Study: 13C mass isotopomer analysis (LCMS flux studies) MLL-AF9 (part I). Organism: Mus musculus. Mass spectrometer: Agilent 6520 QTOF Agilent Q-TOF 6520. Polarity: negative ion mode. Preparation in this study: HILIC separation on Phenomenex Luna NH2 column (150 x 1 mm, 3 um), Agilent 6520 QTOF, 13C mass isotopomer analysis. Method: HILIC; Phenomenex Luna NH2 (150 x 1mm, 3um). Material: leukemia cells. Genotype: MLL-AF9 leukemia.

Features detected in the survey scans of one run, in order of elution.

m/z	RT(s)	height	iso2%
153.066	874	1.3e3	-
141.064	874	1.3e3	-
184.109	874	1.3e3	-
143.104	874	1.3e3	-
907.443	874	1.3e3	-
199.072	874	1.2e3	-
651.106	875	4.0e3	19
160.007	875	2.7e3	-
210.088	875	2.4e3	-
198.087	875	1.8e3	-
197.055	875	1.8e3	-
519.240	875	1.3e3	-
423.287	876	3.8e3	-
301.165	876	3.0e3	-
375.165	876	2.8e3	-
177.032	876	2.8e3	-
359.170	876	2.5e3	-
603.293	876	1.7e3	-
145.060	876	1.6e3	-
197.807	876	1.5e3	-
628.293	877	3.7e3	-
643.294	877	3.3e3	-
140.011	877	3.1e3	-
329.070	877	2.6e3	-
261.061	877	1.4e3	-
331.171	877	1.4e3	-
146.045	877	1.3e3	-
489.253	878	1.6e3	-
361.155	878	1.6e3	-
288.971	878	1.2e3	-
287.149	879	2.6e3	-
585.251	879	2.2e3	-
921.862	879	1.3e3	-
263.004	880	1.5e3	-
289.077	880	1.2e3	-
325.170	881	1.8e3	-
171.137	881	1.6e3	-
1114.065	881	1.6e3	-
459.213	881	1.3e3	-
342.164	881	1.2e3	-
326.030	881	1.2e3	-
249.032	882	4.4e3	-
325.166	882	1.5e3	-
367.241	882	1.2e3	-
531.273	882	1.2e3	-
479.165	883	3.7e3	-
1085.551	883	3.3e3	-
635.229	883	2.3e3	-
333.117	883	2.1e3	-
458.220	883	1.8e3	-
637.230	883	1.2e3	-
257.165	883	1.2e3	-
253.073	884	3.4e3	-
177.027	884	1.8e3	-
543.259	884	1.6e3	-
390.132	884	1.6e3	-
376.137	884	1.5e3	-
360.147	884	1.4e3	-
401.184	884	1.3e3	-
319.090	885	2.8e3	-
240.097	885	1.8e3	-
136.891	885	1.7e3	-
472.239	885	1.6e3	-
286.161	885	1.5e3	-
174.990	885	1.4e3	-
320.081	885	1.4e3	-
319.085	886	3.0e3	-
502.243	886	1.8e3	-
488.254	886	1.3e3	-
474.223	886	1.3e3	-
351.102	886	1.2e3	-
239.057	887	1.5e3	-
243.151	888	2.5e3	-
465.147	888	2.1e3	-
522.112	888	1.6e3	-
406.158	888	1.3e3	-
997.014	889	1.7e3	-
489.272	889	1.7e3	-
332.120	889	1.3e3	-
258.133	889	1.3e3	-
145.094	889	1.2e3	-
345.089	890	3.9e3	-
309.105	890	3.7e3	-
293.113	890	2.4e3	-
423.092	890	1.6e3	-
248.043	890	1.5e3	-
460.223	890	1.4e3	-
210.928	891	2.2e3	-
431.175	891	1.7e3	-
263.004	891	1.3e3	-
277.930	891	1.2e3	-
329.921	892	2.5e3	-
270.938	892	1.6e3	-
471.255	892	1.4e3	-
360.141	892	1.3e3	-
788.331	892	1.3e3	-
276.931	893	4.2e3	-
331.104	893	2.9e3	-
231.098	893	2.7e3	-
195.030	893	2.7e3	-
217.082	893	2.7e3	-
317.101	893	1.5e3	-
333.105	893	1.4e3	-
399.052	894	2.2e3	-
372.136	894	1.9e3	-
228.095	894	1.8e3	-
195.809	894	1.3e3	-
417.183	894	1.2e3	-
388.130	895	3.1e3	-
210.974	895	1.9e3	-
317.095	895	1.6e3	-
260.091	895	1.6e3	-
285.099	895	1.5e3	-
315.040	896	4.3e3	-
255.232	896	2.9e3	-
157.085	896	2.4e3	-
389.126	896	1.7e3	-
147.016	896	1.5e3	-
129.090	896	1.1e3	-
260.918	897	3.9e3	-
215.121	897	3.7e3	-
201.074	897	2.9e3	-
380.905	897	2.3e3	-
727.272	897	2.2e3	-
347.095	897	1.9e3	-
415.175	897	1.6e3	-
488.263	897	1.3e3	-
329.087	898	3.0e3	-
314.905	898	2.7e3	-
330.081	898	2.3e3	-
304.063	898	1.9e3	-
313.907	898	1.6e3	-
502.250	898	1.6e3	-
326.036	898	1.5e3	-
210.008	898	1.4e3	-
202.072	898	1.3e3	-
302.100	898	1.3e3	-
329.091	899	2.9e3	-
517.268	899	1.8e3	-
390.131	899	1.6e3	-
199.072	899	1.3e3	-
359.121	899	1.2e3	-
275.935	899	1.2e3	-
271.153	900	2.2e3	-
233.078	900	2.2e3	-
501.260	900	2.2e3	-
190.063	900	1.5e3	-
531.283	900	1.2e3	-
170.045	900	1.2e3	-
220.072	901	2.2e3	-
289.092	901	1.7e3	-
473.182	901	1.7e3	-
513.295	901	1.7e3	-
146.048	901	1.2e3	-
947.364	902	1.3e3	-
144.065	903	1.7e3	-
219.076	903	1.6e3	-
235.179	903	1.6e3	-
152.984	903	1.5e3	-
189.074	904	4.0e3	-
156.031	904	3.5e3	-
274.057	904	2.6e3	-
423.147	904	2.3e3	-
173.003	904	1.7e3	-
358.157	904	1.3e3	-
159.843	904	1.2e3	-
173.083	905	4.4e3	-
156.029	905	4.1e3	-
331.100	905	2.4e3	-
132.030	905	2.0e3	-
205.068	905	1.4e3	-
333.111	905	1.2e3	-
204.052	906	2.1e3	-
159.065	906	1.9e3	-
177.039	906	1.9e3	-
722.509	906	1.5e3	-
161.841	906	1.3e3	-
316.060	906	1.3e3	-
168.981	907	2.4e3	-
543.279	907	1.3e3	-
145.052	908	4.1e3	-
336.038	908	1.2e3	-
85.029	908	1.2e3	-
68.051	909	1.4e3	-
207.070	910	2.2e3	-
207.067	911	2.7e3	-
309.104	911	1.4e3	-
114.047	911	1.4e3	-
205.071	912	1.5e3	-
119.034	913	2.5e3	-
635.245	913	1.5e3	-
285.098	913	1.3e3	-
308.993	914	3.3e3	-
353.073	914	2.4e3	-
277.029	914	2.0e3	-
73.027	914	1.7e3	-
386.966	914	1.5e3	-
314.962	915	2.7e3	16
322.043	915	1.7e3	-
367.086	915	1.6e3	-
547.165	915	1.4e3	-
138.985	917	2.9e3	-
436.947	917	2.0e3	-
572.078	917	1.3e3	-
197.153	918	3.9e3	-
290.085	919	2.1e3	-
435.950	919	1.5e3	-
488.261	919	1.2e3	-
132.029	920	4.1e3	-
348.088	920	2.7e3	-
329.921	920	1.9e3	-
997.013	920	1.5e3	-
315.049	920	1.2e3	-
129.018	921	3.7e3	-
183.137	921	2.0e3	-
317.091	921	1.7e3	-
399.051	921	1.5e3	-
288.068	921	1.3e3	-
331.102	922	2.5e3	-
378.098	922	2.4e3	-
635.237	922	1.6e3	-
163.024	922	1.6e3	-
360.136	922	1.4e3	-
374.141	922	1.3e3	-
390.127	922	1.2e3	-
231.086	922	1.2e3	-
253.036	923	2.2e3	-
318.080	923	2.1e3	-
173.004	923	1.7e3	-
444.236	923	1.3e3	-
422.110	923	1.2e3	-
431.178	924	1.4e3	-
215.050	924	1.3e3	-
303.077	924	1.1e3	-
628.055	925	4.0e3	31
784.149	925	3.6e3	-
679.998	925	2.8e3	74
917.824	925	2.7e3	-
563.070	925	2.4e3	-
710.047	925	1.9e3	-
465.149	925	1.6e3	-
291.086	925	1.5e3	-
625.046	925	1.4e3	-
614.098	925	1.4e3	-
210.972	925	1.3e3	-
316.061	925	1.2e3	-
301.120	925	1.2e3	-
302.530	926	2.0e3	-
157.048	926	1.9e3	-
635.244	926	1.8e3	-
384.983	926	1.7e3	-
326.033	926	1.2e3	-
187.059	927	4.0e3	-
503.270	927	2.3e3	-
327.030	927	2.2e3	-
113.060	927	1.2e3	-
143.068	928	3.7e3	-
210.930	928	2.4e3	-
283.263	928	2.3e3	-
313.905	928	1.6e3	-
276.047	928	1.3e3	-
265.080	929	2.5e3	-
272.088	929	2.3e3	-
318.074	929	1.6e3	-
271.155	930	2.2e3	-
619.087	930	1.2e3	-
618.082	930	1.1e3	-
535.036	931	4.0e3	25
230.014	931	3.0e3	-
640.972	931	1.4e3	-
232.021	931	1.4e3	-
174.940	932	4.3e3	-
404.042	932	3.1e3	-
323.029	932	2.3e3	-
231.016	932	1.7e3	-
305.052	932	1.3e3	-
252.914	933	4.1e3	-
589.035	933	1.8e3	-
573.073	933	1.2e3	-
664.117	934	3.5e3	19
300.047	934	2.5e3	-
358.994	934	1.6e3	-
356.990	934	1.3e3	-
174.985	934	1.3e3	-
382.098	935	3.4e3	16
270.940	935	3.3e3	-
197.956	935	1.6e3	-
192.958	936	2.9e3	-
321.050	936	2.3e3	-
138.981	936	1.2e3	-
304.062	937	2.1e3	-
292.043	938	2.2e3	-
339.008	938	1.3e3	-
174.953	938	1.2e3	-
489.270	939	2.1e3	-
318.985	940	2.5e3	-
347.090	940	1.7e3	-
390.126	940	1.3e3	-
354.052	940	1.3e3	-
276.049	940	1.1e3	-
96.968	941	3.0e3	-
676.317	941	1.7e3	-
389.121	941	1.4e3	-
329.920	942	2.4e3	-
249.035	943	4.5e3	-
210.931	943	2.5e3	-
275.086	943	2.3e3	-
195.033	943	2.1e3	-
470.143	943	1.8e3	-
458.215	943	1.3e3	-
400.031	943	1.2e3	-
260.918	944	3.8e3	-
331.104	944	2.3e3	-
711.316	944	1.9e3	-
248.043	944	1.4e3	-
806.428	944	1.2e3	-
719.349	945	4.0e3	-
274.052	945	2.7e3	-
720.013	945	2.6e3	-
515.279	945	2.5e3	-
520.111	945	1.9e3	-
379.999	945	1.5e3	-
275.933	945	1.4e3	-
249.032	946	4.5e3	-
373.102	946	3.2e3	-
1079.529	946	2.9e3	-
162.837	946	1.7e3	-
297.031	946	1.2e3	-
345.088	947	3.6e3	-
165.019	947	2.5e3	-
330.070	947	2.2e3	-
288.067	947	1.6e3	-
374.134	947	1.1e3	-
121.029	948	4.1e3	-
380.983	948	2.0e3	-
133.014	949	1.5e3	-
401.008	950	3.3e3	-
382.991	950	1.6e3	-
406.015	951	3.7e3	-
670.090	951	1.7e3	-
134.045	951	1.5e3	-
328.046	951	1.4e3	-
450.029	951	1.2e3	-
693.116	952	3.0e3	-
304.061	952	1.6e3	-
455.952	952	1.6e3	-
419.982	952	1.3e3	-
112.935	953	2.2e3	-
509.121	953	1.9e3	-
457.953	953	1.3e3	-
173.957	954	1.2e3	-
261.054	955	1.9e3	-
274.049	956	2.5e3	-
256.832	956	1.5e3	-
205.036	956	1.2e3	-
180.854	957	1.6e3	-
465.159	957	1.5e3	-
423.086	957	1.4e3	-
257.834	957	1.4e3	-
178.853	957	1.2e3	-
460.225	957	1.1e3	-
327.031	958	2.7e3	-
258.835	958	2.4e3	-
431.170	958	1.3e3	-
957.972	959	2.5e3	-
236.022	959	1.9e3	-
956.976	959	1.7e3	-
260.833	959	1.5e3	-
389.119	959	1.3e3	-
668.788	959	1.2e3	-
254.835	959	1.2e3	-
380.905	960	3.0e3	-
503.270	960	2.3e3	-
317.097	960	1.5e3	-
665.304	960	1.4e3	-
263.004	960	1.4e3	-
474.221	960	1.3e3	-
314.905	961	4.3e3	-
470.254	961	3.4e3	-
489.272	961	2.2e3	-
486.247	961	2.0e3	-
948.407	961	1.4e3	-
665.314	961	1.2e3	-
587.307	962	4.0e3	-
330.077	962	1.7e3	-
161.841	962	1.2e3	-
379.909	962	1.2e3	-
261.063	963	2.4e3	-
472.246	963	2.4e3	-
517.266	963	2.1e3	-
313.906	963	2.1e3	-
275.935	963	1.4e3	-
531.277	963	1.4e3	-
304.066	963	1.3e3	-
573.291	964	2.6e3	-
214.913	964	1.5e3	-
197.807	964	1.5e3	-
488.267	964	1.3e3	-
471.256	964	1.3e3	-
285.095	964	1.1e3	-
